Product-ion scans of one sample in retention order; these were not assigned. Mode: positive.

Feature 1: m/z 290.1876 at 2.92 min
mz	Abundance
84.0801	26
95.0911	11
99.0440	12
101.0274	15
102.0932	13
115.0668	13
123.1158	36
128.1060	12
143.0390	11
143.0890	12
144.0990	13
145.0494	45
189.0150	13
202.1083	100
203.1073	22
221.9488	13
222.9289	11
224.0297	12
228.1223	13
243.9451	13
267.0032	13
269.9411	15

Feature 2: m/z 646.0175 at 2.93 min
mz	Abundance
84.0453	10
314.9678	11
351.0633	10
357.9124	11
361.3428	12
393.8283	13
416.4040	12
422.8950	12
429.8193	12
431.3414	10
433.1309	11
451.0312	11
451.5464	11
456.8080	10
485.7743	13
489.3955	13
499.0781	13
500.1356	12
550.2648	12
555.8137	11
644.0122	100
646.0162	13

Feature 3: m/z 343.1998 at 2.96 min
mz	Abundance
81.0724	12
99.0434	10
102.0907	11
105.0732	12
115.0646	9
123.0763	9
123.1163	21
125.0358	10
143.0938	22
145.0480	72
155.1152	10
156.0040	11
170.1478	10
202.1069	100
203.1042	17
228.1229	11
231.9322	10
243.1509	18
275.1550	9
290.8988	9
318.9010	10
324.2126	13

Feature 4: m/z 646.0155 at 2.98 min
mz	Abundance
104.0508	21
111.0677	11
197.0906	13
249.1513	12
330.3818	11
341.2332	13
341.9937	12
346.8597	12
347.8823	12
374.4353	12
374.9663	12
395.7834	11
404.3876	11
436.8457	11
460.1364	14
469.7767	12
485.2662	11
534.7223	12
592.1613	12
602.2363	13
637.8571	13
644.0093	100

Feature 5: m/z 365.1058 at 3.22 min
mz	Abundance
123.1175	14
145.0494	30
168.0051	14
183.0368	15
188.9166	17
239.0849	14
259.8890	12
262.9455	13
263.8844	13
275.1552	22
278.9476	13
283.8829	14
303.8906	16
305.8864	14
316.8369	13
322.9235	14
328.8841	12
331.8828	13
337.9035	15
339.2240	12
347.1018	18
365.1046	100

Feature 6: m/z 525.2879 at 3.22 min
mz	Abundance
84.0472	5
97.1021	5
102.0570	5
102.0892	8
109.0614	5
124.0774	4
226.1743	5
292.8177	4
293.9583	4
295.0193	4
297.9629	4
306.6935	4
342.3725	5
365.8611	6
367.8448	4
370.9164	4
401.3514	4
423.8562	4
426.3687	4
435.9903	4
445.8184	4
525.2872	100

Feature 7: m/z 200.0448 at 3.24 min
mz	Abundance
79.9664	20
84.9588	25
85.9440	15
97.9679	15
107.0469	28
108.0486	15
120.9551	32
125.0044	31
129.0199	15
134.9432	15
138.9538	62
140.9581	41
156.9658	83
158.9696	56
166.9606	16
170.9630	17
174.9761	100
175.9802	21
176.9834	33
177.0172	14
184.9675	15
196.9929	15

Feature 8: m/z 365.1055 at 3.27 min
mz	Abundance
103.8562	8
145.0479	8
164.9861	9
177.0092	8
202.1148	10
203.0536	10
230.9283	8
234.9299	9
239.0919	8
253.0858	8
254.9582	8
263.1067	8
264.2009	8
265.8513	8
273.9173	9
275.1576	7
286.9019	8
290.0926	7
337.2007	8
348.0974	8
359.2411	7
365.1049	100

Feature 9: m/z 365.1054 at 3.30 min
mz	Abundance
84.0781	9
96.9944	10
109.1009	10
110.0769	10
111.0865	10
117.0670	9
120.0845	10
153.0904	9
179.9491	10
195.0392	9
203.0529	11
228.9749	10
231.9292	9
239.9749	10
243.0208	9
266.9675	10
306.8676	9
321.3821	9
332.9232	9
347.0894	13
357.2294	15
365.1052	100

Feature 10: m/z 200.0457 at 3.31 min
mz	Abundance
84.9608	12
105.0732	12
106.9897	19
107.0611	12
109.1050	14
116.9294	18
120.9546	27
134.9416	25
134.9798	14
138.9605	65
139.9485	15
140.9603	39
156.9608	100
157.9576	20
160.9689	12
168.0544	12
174.9742	87
175.9734	31
176.9805	62
178.9771	12
192.9792	12
194.9920	19

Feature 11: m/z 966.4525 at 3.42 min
mz	Abundance
138.0549	29
147.1135	32
187.1457	30
203.1054	35
213.0851	97
231.0972	100
243.1345	40
298.1776	29
308.1596	56
310.1777	32
326.1706	94
330.1632	30
344.1775	55
413.2096	38
455.2153	34
473.2268	41
540.2651	72
541.2708	33
560.2521	44
655.3267	30
673.3477	32
869.4211	35

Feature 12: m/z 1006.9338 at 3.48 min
mz	Abundance
86.0958	53
213.0891	64
231.0970	67
243.1325	54
298.1750	34
310.1756	77
326.1705	100
327.1732	36
344.1827	44
413.2018	52
439.2193	34
440.2263	36
473.2246	54
524.2273	46
540.2653	97
541.2719	53
560.2637	42
653.3517	32
740.3839	57
760.3820	34
869.4319	36
1006.9234	33

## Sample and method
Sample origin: Homo sapiens
Instrument: maXis
Preparation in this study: Breast milk extracted with different solvents; C18 reversed-phase UHPLC, Bruker maXis Impact, positive mode LC-MS/MS.
Material: breast milk
Method: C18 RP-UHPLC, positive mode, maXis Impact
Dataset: Breast Milk metabolomics - Solvent Screen
Tags: Breast Milk
Accession: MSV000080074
